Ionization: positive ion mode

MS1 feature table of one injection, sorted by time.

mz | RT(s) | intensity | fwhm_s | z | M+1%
140.997 | 583 | 1.6e1 | 6 | - | -
153.982 | 583 | 9.3e0 | 3 | - | -
157.997 | 584 | 1.1e1 | 4 | - | -
149.954 | 584 | 8.1e0 | 3 | - | -
165.981 | 584 | 1.3e1 | 11 | - | -
113.965 | 586 | 5.4e1 | 6 | - | -
169.975 | 586 | 2.1e1 | 9 | - | -
159.962 | 586 | 1.5e1 | 6 | 1 | 20
111.515 | 587 | 1.9e1 | 6 | - | -
154.993 | 587 | 1.3e1 | 4 | - | -
303.876 | 587 | 1.1e1 | 5 | - | -
101.505 | 587 | 9.1e0 | 6 | - | -
113.009 | 587 | 9.1e0 | 4 | - | -
187.960 | 588 | 8.1e0 | 3 | - | -
241.883 | 589 | 2.9e1 | 10 | - | -
115.964 | 589 | 2.2e1 | 20 | - | -
114.974 | 589 | 1.1e1 | 11 | - | -
140.993 | 590 | 1.3e1 | 12 | - | -
113.961 | 590 | 6.6e1 | 20 | - | -
144.977 | 590 | 9.1e0 | 10 | - | -
113.012 | 592 | 2.2e1 | 3 | - | -
145.952 | 592 | 7.6e0 | 3 | - | -
303.884 | 592 | 1.5e1 | 5 | - | -
184.985 | 593 | 2.9e1 | 10 | - | -
112.513 | 593 | 1.0e1 | 7 | - | -
111.982 | 593 | 2.6e1 | 21 | - | -
130.005 | 595 | 1.2e1 | 4 | - | -
153.984 | 595 | 7.1e0 | 7 | - | -
143.956 | 597 | 2.4e1 | 22 | - | -
100.014 | 597 | 1.1e1 | 8 | - | -
243.887 | 597 | 9.1e0 | 3 | - | -
101.008 | 597 | 7.1e0 | 4 | - | -
101.068 | 598 | 8.1e0 | 9 | - | -
169.975 | 599 | 1.6e1 | 6 | - | -
113.014 | 599 | 1.8e1 | 3 | - | -
154.986 | 600 | 1.5e1 | 7 | - | -
145.930 | 600 | 1.7e1 | 10 | - | -
111.518 | 601 | 2.1e1 | 28 | - | -
112.958 | 602 | 1.8e1 | 10 | - | -
241.887 | 602 | 2.4e1 | 3 | - | -
111.984 | 603 | 1.9e1 | 6 | - | -
112.516 | 603 | 1.5e1 | 11 | - | -
113.013 | 603 | 1.2e1 | 6 | - | -
139.987 | 604 | 2.6e1 | 11 | - | -
416.218 | 604 | 2.0e1 | 2 | - | -
158.001 | 604 | 1.6e1 | 6 | - | -
461.262 | 604 | 1.0e1 | 4 | - | -
102.031 | 604 | 8.7e0 | 3 | - | -
186.956 | 605 | 5.7e1 | 16 | - | -
113.010 | 606 | 9.1e0 | 4 | - | -
144.981 | 606 | 9.3e0 | 8 | - | -
154.989 | 607 | 2.3e1 | 5 | - | -
157.997 | 608 | 1.4e1 | 5 | - | -
143.961 | 608 | 2.8e1 | 5 | - | -
346.291 | 610 | 3.6e1 | 5 | - | -
142.990 | 610 | 9.1e0 | 3 | - | -
101.503 | 610 | 8.1e0 | 4 | - | -
141.961 | 610 | 5.5e1 | 7 | - | -
112.518 | 610 | 1.3e1 | 4 | - | -
111.518 | 611 | 2.4e1 | 8 | - | -
111.980 | 612 | 2.1e1 | 5 | - | -
112.954 | 612 | 2.0e1 | 8 | - | -
171.146 | 612 | 8.1e0 | 4 | - | -
110.016 | 613 | 3.4e1 | 16 | - | -
169.975 | 613 | 1.6e1 | 3 | - | -
165.990 | 613 | 1.0e1 | 4 | - | -
338.229 | 614 | 3.0e1 | 4 | - | -
135.117 | 615 | 1.8e1 | 10 | - | -
140.994 | 615 | 1.5e1 | 4 | - | -
100.010 | 615 | 1.0e1 | 6 | - | -
130.968 | 615 | 4.5e1 | 4 | - | -
145.941 | 615 | 1.6e1 | 5 | - | -
110.523 | 615 | 8.1e0 | 5 | - | -
346.295 | 616 | 4.6e1 | 7 | - | -
114.971 | 616 | 1.6e1 | 4 | - | -
101.507 | 616 | 8.1e0 | 5 | - | -
191.178 | 617 | 1.6e1 | 5 | - | -
141.959 | 617 | 5.4e1 | 13 | - | -
699.338 | 618 | 5.1e1 | 5 | - | -
139.987 | 618 | 3.0e1 | 8 | - | -
115.966 | 618 | 3.0e1 | 8 | - | -
114.967 | 618 | 1.1e1 | 3 | - | -
353.266 | 619 | 4.9e1 | 4 | - | -
130.966 | 619 | 4.5e1 | 24 | - | -
110.014 | 619 | 3.2e1 | 9 | - | -
112.515 | 619 | 1.4e1 | 6 | - | -
236.947 | 619 | 9.1e0 | 4 | - | -
186.958 | 620 | 4.7e1 | 4 | - | -
184.985 | 620 | 2.1e1 | 7 | - | -
699.353 | 620 | 4.6e1 | 4 | - | -
143.958 | 620 | 3.0e1 | 12 | - | -
111.521 | 621 | 1.7e1 | 6 | - | -
171.991 | 622 | 1.0e1 | 6 | - | -
213.890 | 623 | 8.1e0 | 3 | - | -
376.306 | 623 | 2.1e1 | 9 | - | -
159.964 | 623 | 1.5e1 | 8 | - | -
353.262 | 624 | 2.5e1 | 3 | - | -
111.980 | 624 | 1.9e1 | 6 | - | -
142.963 | 624 | 8.1e0 | 3 | - | -
241.883 | 625 | 3.2e1 | 12 | - | -
112.953 | 625 | 1.5e1 | 6 | - | -
117.951 | 625 | 1.5e1 | 5 | - | -
476.269 | 626 | 5.9e1 | 4 | - | -
115.963 | 626 | 3.3e1 | 7 | - | -
156.992 | 627 | 1.3e1 | 3 | - | -
100.011 | 628 | 1.1e1 | 10 | - | -
112.514 | 629 | 1.5e1 | 9 | - | -
521.257 | 629 | 1.2e1 | 6 | - | -
165.982 | 629 | 8.1e0 | 3 | - | -
516.303 | 629 | 8.1e0 | 7 | - | -
186.958 | 630 | 5.4e1 | 6 | - | -
111.981 | 630 | 2.3e1 | 3 | - | -
477.283 | 630 | 1.1e1 | 4 | - | -
186.954 | 631 | 5.0e1 | 5 | - | -
140.993 | 631 | 1.7e1 | 9 | - | -
171.994 | 631 | 1.3e1 | 6 | - | -
425.264 | 631 | 7.1e0 | 4 | - | -
112.949 | 632 | 1.0e1 | 5 | - | -
111.985 | 633 | 1.9e1 | 6 | - | -
169.978 | 633 | 1.3e1 | 4 | - | -
139.984 | 633 | 3.2e1 | 4 | - | -
113.012 | 633 | 1.9e1 | 6 | - | -
705.318 | 635 | 1.8e1 | 6 | - | -
130.964 | 635 | 3.5e1 | 5 | - | -
569.244 | 635 | 1.0e1 | 5 | - | -
595.280 | 635 | 1.0e1 | 6 | - | -
731.292 | 636 | 6.1e1 | 4 | - | -
497.311 | 636 | 3.9e1 | 3 | - | -
367.140 | 636 | 3.6e1 | 8 | - | -
367.145 | 636 | 5.0e1 | 8 | - | -
335.253 | 636 | 3.8e1 | 5 | - | -
101.068 | 636 | 1.0e1 | 9 | - | -
186.960 | 637 | 4.9e1 | 4 | - | -
336.261 | 637 | 1.0e1 | 5 | - | -
468.302 | 638 | 2.7e1 | 3 | - | -
245.877 | 638 | 9.1e0 | 3 | - | -
165.984 | 639 | 1.1e1 | 5 | - | -
115.964 | 639 | 2.8e1 | 9 | - | -
154.984 | 640 | 1.6e1 | 4 | - | -
139.984 | 640 | 3.4e1 | 7 | - | -
261.216 | 641 | 2.3e1 | 4 | - | -
260.896 | 641 | 1.0e1 | 5 | - | -
112.517 | 642 | 1.4e1 | 11 | - | -
117.946 | 642 | 1.1e1 | 3 | - | -
101.072 | 642 | 9.1e0 | 6 | - | -
158.005 | 643 | 1.7e1 | 7 | - | -
493.273 | 643 | 1.3e1 | 4 | - | -
540.297 | 644 | 5.0e1 | 8 | - | -
102.010 | 644 | 9.1e0 | 4 | - | -
141.960 | 646 | 6.4e1 | 7 | - | -
143.958 | 646 | 2.9e1 | 32 | - | -
156.972 | 646 | 1.4e1 | 4 | - | -
186.954 | 647 | 4.9e1 | 5 | - | -
111.977 | 647 | 2.4e1 | 4 | - | -
112.513 | 647 | 1.1e1 | 9 | - | -
143.061 | 648 | 1.1e1 | 8 | - | -
101.506 | 648 | 9.5e0 | 3 | - | -
284.916 | 649 | 1.0e1 | 3 | - | -
165.978 | 650 | 7.6e0 | 5 | - | -
130.968 | 650 | 3.5e1 | 4 | - | -
521.272 | 650 | 1.9e1 | 7 | - | -
114.971 | 650 | 1.2e1 | 4 | - | -
171.994 | 650 | 1.1e1 | 6 | - | -
113.014 | 651 | 1.4e1 | 7 | - | -
243.883 | 651 | 1.1e1 | 5 | - | -
111.981 | 651 | 2.2e1 | 3 | - | -
130.965 | 652 | 3.8e1 | 19 | - | -
159.966 | 652 | 1.6e1 | 9 | - | -
182.975 | 652 | 2.6e1 | 3 | - | -
128.953 | 653 | 3.6e1 | 6 | - | -
186.957 | 654 | 4.7e1 | 7 | - | -
518.310 | 654 | 1.7e1 | 3 | - | -
112.518 | 654 | 1.4e1 | 7 | - | -
187.953 | 655 | 8.1e0 | 4 | - | -
169.976 | 656 | 1.2e1 | 7 | - | -
157.995 | 657 | 1.4e1 | 3 | - | -
577.274 | 657 | 5.1e1 | 3 | - | -
617.264 | 658 | 2.0e1 | 4 | - | -
157.081 | 658 | 1.2e1 | 7 | - | -
278.215 | 658 | 3.2e1 | 4 | - | -
112.959 | 659 | 1.7e1 | 6 | - | -
100.507 | 660 | 3.7e1 | 74 | - | -
139.991 | 660 | 2.9e1 | 7 | - | -
111.518 | 660 | 2.8e1 | 39 | - | -
128.949 | 661 | 3.6e1 | 4 | - | -
115.964 | 661 | 2.8e1 | 36 | - | -
169.972 | 661 | 1.3e1 | 2 | - | -
141.960 | 662 | 5.7e1 | 19 | - | -
102.032 | 662 | 1.1e1 | 4 | - | -
101.072 | 662 | 1.1e1 | 9 | - | -
113.963 | 663 | 5.4e1 | 15 | - | -
128.951 | 663 | 3.8e1 | 6 | - | -
113.016 | 664 | 2.0e1 | 12 | - | -
112.516 | 665 | 1.9e1 | 10 | - | -
140.990 | 666 | 1.9e1 | 6 | - | -
506.246 | 666 | 9.1e0 | 3 | - | -
182.976 | 667 | 2.1e1 | 3 | - | -
126.958 | 667 | 9.1e0 | 4 | - | -
505.249 | 667 | 3.0e1 | 3 | - | -
112.955 | 667 | 1.2e1 | 4 | - | -
243.874 | 668 | 1.0e1 | 4 | - | -
139.986 | 669 | 4.2e1 | 37 | - | -
144.982 | 669 | 8.1e0 | 5 | - | -
111.983 | 669 | 2.1e1 | 4 | - | -
100.012 | 669 | 1.1e1 | 6 | - | -
140.960 | 669 | 9.4e0 | 6 | - | -
153.984 | 670 | 7.1e0 | 3 | - | -
128.952 | 671 | 4.6e1 | 9 | - | -
143.064 | 671 | 1.0e1 | 4 | - | -
291.193 | 671 | 2.4e1 | 7 | - | -
154.990 | 672 | 1.5e1 | 7 | - | -
243.882 | 672 | 1.4e1 | 6 | - | -
142.987 | 672 | 8.0e0 | 4 | - | -
101.068 | 673 | 1.3e1 | 11 | - | -
100.007 | 673 | 1.0e1 | 5 | - | -
113.015 | 673 | 1.3e1 | 6 | - | -
101.506 | 673 | 8.1e0 | 4 | - | -
184.984 | 674 | 3.2e1 | 8 | - | -
112.957 | 674 | 1.3e1 | 3 | - | -
112.516 | 675 | 1.4e1 | 6 | - | -
143.954 | 676 | 3.2e1 | 4 | - | -
113.011 | 676 | 1.6e1 | 8 | - | -
619.241 | 676 | 1.0e1 | 5 | - | -
579.272 | 676 | 4.4e1 | 4 | - | -
111.520 | 676 | 3.0e1 | 9 | - | -
117.957 | 676 | 1.0e1 | 4 | - | -
452.240 | 677 | 1.5e1 | 5 | - | -
303.879 | 677 | 1.0e1 | 5 | - | -
159.968 | 677 | 1.1e1 | 4 | - | -
184.981 | 678 | 2.9e1 | 5 | - | -
413.277 | 679 | 1.0e1 | 3 | - | -
637.192 | 680 | 1.5e1 | 5 | - | -
112.518 | 680 | 1.5e1 | 4 | - | -
158.001 | 680 | 1.5e1 | 9 | - | -
128.951 | 680 | 3.9e1 | 9 | - | -
110.016 | 680 | 3.7e1 | 49 | - | -
140.995 | 680 | 2.3e1 | 4 | - | -
241.882 | 681 | 3.2e1 | 4 | - | -
169.980 | 681 | 1.6e1 | 8 | - | -
113.016 | 681 | 1.5e1 | 3 | - | -
353.268 | 681 | 3.9e1 | 5 | - | -
579.275 | 681 | 3.3e1 | 4 | - | -
243.883 | 681 | 1.3e1 | 6 | - | -
101.964 | 681 | 7.1e0 | 3 | - | -
139.986 | 682 | 3.8e1 | 6 | - | -
111.981 | 683 | 2.0e1 | 12 | - | -
140.958 | 683 | 1.9e1 | 4 | - | -
137.958 | 683 | 8.1e0 | 6 | - | -
482.327 | 684 | 1.6e1 | 5 | - | -
114.976 | 684 | 9.5e0 | 4 | - | -
101.507 | 684 | 9.1e0 | 5 | - | -
112.515 | 685 | 2.0e1 | 7 | - | -
114.012 | 686 | 9.9e0 | 2 | - | -
470.237 | 686 | 4.5e1 | 8 | - | -
467.118 | 686 | 1.9e1 | 4 | - | -
1009.479 | 686 | 1.9e1 | 4 | - | -
505.255 | 687 | 5.7e1 | 9 | - | -
529.241 | 687 | 4.4e1 | 8 | - | -
272.084 | 687 | 1.0e1 | 4 | - | -
505.250 | 687 | 5.8e1 | 4 | - | -
559.176 | 687 | 4.8e1 | 4 | - | -
229.046 | 687 | 2.5e1 | 7 | - | -
100.013 | 687 | 1.1e1 | 3 | - | -
142.990 | 687 | 9.8e0 | 4 | - | -
401.274 | 687 | 7.1e0 | 7 | - | -
460.279 | 689 | 3.0e1 | 4 | 1 | 21
560.181 | 689 | 2.8e1 | 2 | - | -
130.963 | 689 | 2.7e1 | 9 | - | -
143.959 | 690 | 2.6e1 | 6 | - | -
470.124 | 690 | 9.6e0 | 7 | - | -
500.272 | 690 | 3.0e1 | 6 | - | -
481.291 | 690 | 1.4e1 | 3 | - | -
144.977 | 690 | 1.0e1 | 6 | - | -
157.084 | 691 | 1.7e1 | 5 | - | -
139.985 | 691 | 3.5e1 | 8 | - | -
336.251 | 691 | 1.7e1 | 5 | - | -
145.931 | 691 | 1.0e1 | 6 | - | -
412.212 | 692 | 3.5e1 | 5 | - | -
117.963 | 692 | 9.1e0 | 4 | - | -
279.638 | 692 | 8.1e0 | 4 | - | -
452.236 | 692 | 5.1e1 | 8 | - | -
543.329 | 692 | 4.3e1 | 4 | - | -
505.250 | 692 | 2.8e1 | 5 | - | -
259.200 | 692 | 1.7e1 | 4 | - | -
620.249 | 692 | 1.2e1 | 2 | - | -
241.884 | 693 | 1.9e1 | 3 | - | -
635.193 | 693 | 5.6e1 | 7 | - | -
581.257 | 693 | 1.8e1 | 6 | - | -
335.167 | 693 | 1.1e1 | 6 | - | -
633.194 | 694 | 4.9e1 | 4 | - | -
141.960 | 694 | 4.7e1 | 5 | - | -
562.264 | 694 | 1.3e1 | 2 | - | -
635.201 | 694 | 4.3e1 | 5 | - | -
601.261 | 694 | 3.4e1 | 7 | - | -
287.129 | 694 | 1.4e1 | 5 | - | -
114.966 | 694 | 9.0e0 | 5 | - | -
287.624 | 695 | 2.5e1 | 6 | - | -
140.993 | 695 | 1.7e1 | 5 | - | -
143.066 | 695 | 9.1e0 | 7 | - | -
146.980 | 695 | 7.8e0 | 4 | - | -
184.983 | 695 | 3.0e1 | 8 | - | -
157.999 | 695 | 1.6e1 | 6 | - | -
110.514 | 695 | 8.1e0 | 8 | - | -
143.960 | 696 | 3.2e1 | 5 | - | -
223.987 | 696 | 1.1e1 | 5 | - | -
610.247 | 696 | 9.1e0 | 4 | - | -
573.222 | 696 | 8.0e0 | 5 | - | -
532.344 | 697 | 5.0e1 | 6 | - | -
571.219 | 697 | 1.9e1 | 4 | - | -
243.214 | 697 | 1.4e1 | 4 | - | -
515.308 | 697 | 1.4e1 | 5 | - | -
169.982 | 697 | 1.3e1 | 5 | - | -
140.952 | 697 | 1.2e1 | 8 | - | -
141.958 | 697 | 5.5e1 | 6 | - | -
311.026 | 697 | 9.1e0 | 6 | - | -
100.010 | 698 | 1.5e1 | 10 | - | -
286.115 | 698 | 1.0e1 | 5 | - | -
157.077 | 698 | 1.6e1 | 7 | - | -
112.963 | 698 | 9.1e0 | 5 | - | -
139.988 | 699 | 4.1e1 | 9 | - | -
154.989 | 699 | 1.1e1 | 5 | - | -
569.236 | 699 | 1.5e1 | 3 | - | -
100.013 | 700 | 1.0e1 | 5 | - | -
125.967 | 700 | 9.1e0 | 4 | - | -
597.307 | 700 | 1.8e1 | 6 | - | -
169.975 | 701 | 9.1e0 | 2 | - | -
184.985 | 701 | 3.4e1 | 5 | - | -
111.518 | 701 | 3.3e1 | 29 | - | -
309.203 | 701 | 8.1e0 | 3 | - | -
115.965 | 702 | 3.1e1 | 23 | - | -
112.959 | 702 | 1.3e1 | 4 | - | -
143.962 | 703 | 3.4e1 | 6 | - | -
143.957 | 703 | 3.4e1 | 10 | - | -
130.006 | 704 | 8.9e0 | 3 | - | -
110.017 | 704 | 4.0e1 | 34 | - | -
112.516 | 704 | 2.0e1 | 16 | - | -
165.984 | 704 | 1.5e1 | 7 | - | -
142.954 | 704 | 8.4e0 | 3 | - | -
113.013 | 705 | 1.9e1 | 14 | - | -
140.995 | 705 | 2.8e1 | 8 | - | -
182.973 | 705 | 2.8e1 | 4 | - | -
243.881 | 705 | 1.4e1 | 4 | - | -
169.981 | 705 | 1.1e1 | 4 | - | -
282.910 | 705 | 8.1e0 | 4 | - | -
186.960 | 706 | 3.6e1 | 5 | - | -
130.962 | 707 | 2.9e1 | 9 | - | -
524.288 | 707 | 8.1e0 | 4 | - | -
279.232 | 708 | 5.9e1 | 7 | - | -
139.987 | 708 | 5.1e1 | 5 | - | -
241.885 | 708 | 2.9e1 | 4 | - | -
454.286 | 708 | 2.4e1 | 2 | - | -
117.958 | 708 | 1.3e1 | 4 | - | -
158.005 | 709 | 1.0e1 | 3 | - | -
159.966 | 709 | 1.0e1 | 6 | - | -
184.982 | 709 | 3.4e1 | 9 | - | -
102.503 | 709 | 8.0e0 | 4 | - | -
256.904 | 710 | 1.2e1 | 4 | - | -
128.950 | 710 | 3.8e1 | 25 | - | -
141.960 | 711 | 5.9e1 | 19 | - | -
223.993 | 711 | 1.5e1 | 5 | - | -
560.187 | 712 | 1.7e1 | 3 | - | -
602.184 | 712 | 9.1e0 | 5 | - | -
529.244 | 712 | 6.5e1 | 9 | 1 | 33
471.238 | 712 | 5.5e1 | 5 | 1 | 29
113.963 | 713 | 5.8e1 | 10 | - | -
186.972 | 713 | 4.6e1 | 4 | - | -
143.962 | 713 | 4.2e1 | 4 | - | -
165.985 | 714 | 1.6e1 | 3 | - | -
144.979 | 714 | 1.0e1 | 5 | - | -
565.191 | 714 | 8.1e0 | 7 | - | -
112.519 | 714 | 2.3e1 | 4 | - | -
112.959 | 715 | 1.2e1 | 5 | - | -
117.959 | 715 | 1.2e1 | 7 | - | -
145.953 | 716 | 1.7e1 | 4 | - | -
151.974 | 716 | 9.1e0 | 4 | - | -
139.988 | 716 | 4.7e1 | 5 | - | -
415.306 | 716 | 1.1e1 | 5 | - | -
143.958 | 717 | 3.8e1 | 11 | - | -
142.983 | 717 | 1.0e1 | 7 | - | -
242.885 | 717 | 8.1e0 | 6 | - | -
111.983 | 718 | 1.7e1 | 6 | - | -
158.003 | 718 | 1.1e1 | 5 | - | -
130.963 | 719 | 2.4e1 | 6 | - | -
577.382 | 719 | 1.7e1 | 5 | - | -
100.013 | 719 | 1.1e1 | 8 | - | -
572.434 | 720 | 2.2e1 | 5 | - | -
529.406 | 720 | 1.5e1 | 2 | - | -
484.375 | 721 | 6.7e1 | 6 | 1 | 29
112.516 | 721 | 2.3e1 | 8 | - | -
140.953 | 721 | 1.2e1 | 8 | - | -
140.992 | 722 | 2.9e1 | 4 | - | -
153.948 | 722 | 1.0e1 | 2 | - | -
111.516 | 723 | 2.8e1 | 5 | - | -
336.287 | 723 | 3.1e1 | 7 | - | -
112.955 | 723 | 1.4e1 | 8 | - | -
291.249 | 724 | 4.9e1 | 6 | - | -
128.951 | 724 | 3.6e1 | 4 | - | -
454.367 | 724 | 3.0e1 | 4 | 1 | 30
157.998 | 724 | 9.7e0 | 11 | - | -
113.963 | 724 | 5.1e1 | 15 | - | -
